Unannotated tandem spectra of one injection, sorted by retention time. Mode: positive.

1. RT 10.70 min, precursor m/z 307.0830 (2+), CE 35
	355.068 = 100
	130.113 = 98
	298.573 = 70
	484.135 = 54
	275.700 = 39
	242.745 = 34
	269.744 = 34
	299.367 = 17
	538.181 = 15
	356.110 = 14
	409.111 = 13
	243.989 = 10
	280.051 = 10
	485.119 = 10
	357.046 = 9
	381.004 = 7
	266.006 = 6
	231.067 = 5

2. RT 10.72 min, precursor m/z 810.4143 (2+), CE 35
	736.748 = 100
	680.204 = 54
	802.545 = 36
	801.923 = 28
	737.507 = 25
	1165.485 = 19
	722.740 = 16
	681.009 = 15
	1164.514 = 14
	666.349 = 14
	788.239 = 13
	1222.504 = 9
	788.900 = 8
	1066.432 = 7
	1166.452 = 7
	1065.440 = 6
	793.516 = 6
	723.583 = 5

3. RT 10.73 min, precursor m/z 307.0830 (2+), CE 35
	355.050 = 100
	130.059 = 89
	298.661 = 87
	484.116 = 47
	275.608 = 37
	269.696 = 35
	242.780 = 27
	409.104 = 17
	244.112 = 16
	279.987 = 15
	356.051 = 13
	538.160 = 11
	357.125 = 11
	265.771 = 11
	276.436 = 9
	485.183 = 9
	299.641 = 8
	486.179 = 7

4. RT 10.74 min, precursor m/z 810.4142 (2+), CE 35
	736.590 = 100
	680.530 = 30
	679.828 = 27
	801.829 = 26
	737.558 = 21
	1164.422 = 17
	722.613 = 14
	1165.542 = 12
	788.625 = 10
	787.794 = 9
	666.557 = 8
	1065.492 = 7
	1221.476 = 7
	665.878 = 7
	802.485 = 6
	793.106 = 6
	1222.545 = 4
	994.430 = 4

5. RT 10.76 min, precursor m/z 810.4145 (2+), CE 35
	736.385 = 100
	737.069 = 85
	680.583 = 58
	679.766 = 46
	1164.431 = 34
	788.093 = 27
	801.748 = 26
	1165.524 = 24
	722.674 = 23
	665.847 = 17
	1221.401 = 17
	666.593 = 14
	1065.476 = 14
	1222.478 = 11
	738.008 = 11
	793.636 = 11
	1066.459 = 9
	1166.533 = 8

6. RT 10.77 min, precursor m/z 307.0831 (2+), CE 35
	355.087 = 100
	130.034 = 97
	298.666 = 92
	484.049 = 50
	269.689 = 35
	275.579 = 35
	244.037 = 30
	242.739 = 28
	280.105 = 25
	265.900 = 21
	276.295 = 17
	356.095 = 16
	409.096 = 14
	538.094 = 14
	381.004 = 10
	357.072 = 10
	201.981 = 9
	289.012 = 8

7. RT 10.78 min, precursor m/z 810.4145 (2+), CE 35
	736.674 = 100
	801.788 = 35
	680.533 = 33
	802.523 = 26
	679.798 = 23
	1164.424 = 18
	737.541 = 16
	1165.465 = 15
	722.687 = 13
	666.530 = 9
	665.834 = 9
	1221.467 = 8
	1065.452 = 8
	788.402 = 8
	1222.549 = 7
	1066.474 = 6
	787.775 = 4

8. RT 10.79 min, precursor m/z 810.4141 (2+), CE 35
	736.357 = 100
	737.082 = 93
	680.582 = 52
	679.836 = 44
	1164.432 = 34
	1165.495 = 21
	801.759 = 20
	723.093 = 19
	788.761 = 18
	1065.427 = 15
	666.649 = 15
	665.803 = 12
	722.314 = 11
	787.806 = 11
	1222.417 = 10
	1221.393 = 9
	1066.487 = 8
	793.674 = 7

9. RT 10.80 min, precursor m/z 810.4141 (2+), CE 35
	737.103 = 100
	736.317 = 94
	680.633 = 55
	801.816 = 43
	679.812 = 39
	1164.521 = 31
	788.066 = 26
	666.094 = 20
	1165.545 = 19
	722.324 = 12
	1065.392 = 12
	793.502 = 11
	723.121 = 11
	1221.516 = 10
	1222.530 = 8
	1166.503 = 8
	738.043 = 7
	802.644 = 7

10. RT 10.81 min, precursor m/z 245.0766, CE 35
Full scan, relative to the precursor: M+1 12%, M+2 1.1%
	113.014 = 100
	227.185 = 6

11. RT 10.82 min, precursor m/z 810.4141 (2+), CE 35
	736.332 = 100
	737.244 = 96
	680.510 = 47
	679.793 = 43
	1164.441 = 27
	788.111 = 26
	722.610 = 23
	1165.520 = 23
	801.797 = 20
	665.850 = 16
	1221.524 = 14
	1065.443 = 12
	666.573 = 11
	1222.522 = 10
	793.182 = 9
	1066.450 = 7
	1166.544 = 7
	728.176 = 7

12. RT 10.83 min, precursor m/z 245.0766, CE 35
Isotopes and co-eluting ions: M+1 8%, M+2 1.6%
	113.023 = 100

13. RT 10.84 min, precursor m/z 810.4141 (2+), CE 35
	736.716 = 100
	680.168 = 56
	802.495 = 37
	801.800 = 26
	737.527 = 23
	1165.471 = 20
	788.264 = 18
	1164.471 = 15
	722.751 = 14
	666.573 = 11
	680.894 = 10
	1222.561 = 8
	1066.513 = 8
	1221.483 = 7
	1065.435 = 7
	665.940 = 7
	1166.515 = 6
	788.981 = 5

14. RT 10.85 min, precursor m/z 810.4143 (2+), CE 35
	736.317 = 100
	737.155 = 100
	680.007 = 86
	1164.492 = 35
	1165.547 = 23
	788.109 = 23
	666.056 = 22
	722.628 = 22
	801.908 = 22
	681.038 = 14
	793.511 = 13
	1065.452 = 12
	1221.520 = 11
	789.027 = 8
	1066.415 = 8
	1222.500 = 7
	994.375 = 7
	727.658 = 6

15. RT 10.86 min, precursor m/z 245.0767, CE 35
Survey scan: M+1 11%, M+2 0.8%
	113.043 = 100

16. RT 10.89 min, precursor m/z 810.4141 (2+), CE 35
	736.410 = 100
	737.192 = 98
	680.481 = 50
	679.833 = 44
	1164.414 = 27
	788.144 = 19
	666.109 = 18
	1165.519 = 18
	722.576 = 18
	801.738 = 17
	1221.523 = 12
	1065.450 = 10
	994.440 = 8
	1066.417 = 8
	1222.510 = 7
	681.533 = 6
	792.873 = 6
	793.710 = 6

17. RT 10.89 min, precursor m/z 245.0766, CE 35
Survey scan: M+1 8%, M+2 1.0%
	113.071 = 100

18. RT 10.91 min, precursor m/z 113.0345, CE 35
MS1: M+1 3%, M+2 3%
	96.118 = 100
	69.984 = 76
	95.087 = 58
	71.085 = 22
	91.967 = 7
	67.047 = 7
	68.912 = 6

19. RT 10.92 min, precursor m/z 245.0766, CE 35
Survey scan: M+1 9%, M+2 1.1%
	113.043 = 100

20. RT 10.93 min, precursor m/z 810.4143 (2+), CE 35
	736.387 = 100
	737.047 = 92
	679.825 = 56
	680.686 = 51
	1164.450 = 31
	788.010 = 24
	801.704 = 24
	722.632 = 20
	665.888 = 18
	1165.512 = 18
	1065.454 = 13
	1221.441 = 11
	666.660 = 10
	1222.547 = 8
	1066.411 = 7
	1166.531 = 7
	788.877 = 7
	727.719 = 7

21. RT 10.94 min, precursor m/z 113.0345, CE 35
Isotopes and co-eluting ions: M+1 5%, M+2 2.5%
	85.051 = 100
	95.044 = 80
	70.057 = 68
	96.032 = 57
	100.870 = 36
	71.061 = 30
	84.102 = 21
	72.044 = 10
	82.972 = 9
	68.090 = 7
	73.019 = 4

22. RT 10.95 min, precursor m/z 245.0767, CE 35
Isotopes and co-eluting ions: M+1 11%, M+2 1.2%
	113.011 = 100

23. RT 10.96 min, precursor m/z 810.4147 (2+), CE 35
	736.587 = 100
	680.058 = 52
	1164.492 = 19
	737.481 = 18
	788.121 = 17
	802.024 = 14
	666.073 = 14
	681.066 = 11
	1165.416 = 11
	723.127 = 8
	1065.390 = 8
	1221.500 = 7
	722.400 = 7
	1222.496 = 6
	793.098 = 5
	1066.432 = 5
	1166.518 = 4
	994.463 = 4

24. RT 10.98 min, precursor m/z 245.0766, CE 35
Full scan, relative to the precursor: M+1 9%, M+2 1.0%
	113.078 = 100

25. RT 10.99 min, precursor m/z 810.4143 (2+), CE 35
	737.002 = 100
	736.345 = 91
	680.012 = 81
	1164.435 = 27
	666.025 = 27
	681.042 = 19
	1165.515 = 18
	787.905 = 17
	1065.442 = 16
	1221.539 = 15
	801.546 = 15
	723.144 = 14
	788.644 = 12
	722.316 = 11
	802.216 = 10
	793.472 = 9
	1166.523 = 8
	994.396 = 8

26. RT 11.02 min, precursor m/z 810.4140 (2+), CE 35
	736.583 = 100
	679.779 = 30
	680.390 = 23
	737.518 = 23
	1164.420 = 18
	788.067 = 17
	1165.523 = 14
	801.811 = 13
	666.039 = 12
	722.619 = 11
	681.133 = 11
	1065.478 = 8
	793.226 = 7
	1222.474 = 7
	1221.484 = 7
	1066.388 = 5
	667.040 = 5
	994.404 = 4

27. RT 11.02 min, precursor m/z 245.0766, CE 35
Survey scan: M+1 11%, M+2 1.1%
	113.096 = 100

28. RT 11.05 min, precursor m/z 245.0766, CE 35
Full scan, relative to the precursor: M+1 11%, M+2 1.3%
	113.054 = 100

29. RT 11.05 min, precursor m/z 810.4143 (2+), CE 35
	736.395 = 100
	737.055 = 100
	680.084 = 92
	1164.523 = 36
	788.081 = 30
	801.892 = 29
	722.673 = 26
	666.037 = 22
	681.015 = 21
	1165.516 = 19
	1065.477 = 16
	1221.523 = 14
	793.584 = 12
	1222.514 = 10
	1066.446 = 9
	789.131 = 9
	994.484 = 8
	738.015 = 7

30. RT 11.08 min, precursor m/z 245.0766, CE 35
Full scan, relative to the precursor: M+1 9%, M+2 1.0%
	113.047 = 100

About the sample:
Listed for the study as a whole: Jatropha curcas, blank sample
Instrument: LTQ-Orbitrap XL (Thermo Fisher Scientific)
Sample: organism: Jatropha curcas; isolate: KDRI2022_SE15_JC0002; dev stage: stage 2; tissue: fruit
Project: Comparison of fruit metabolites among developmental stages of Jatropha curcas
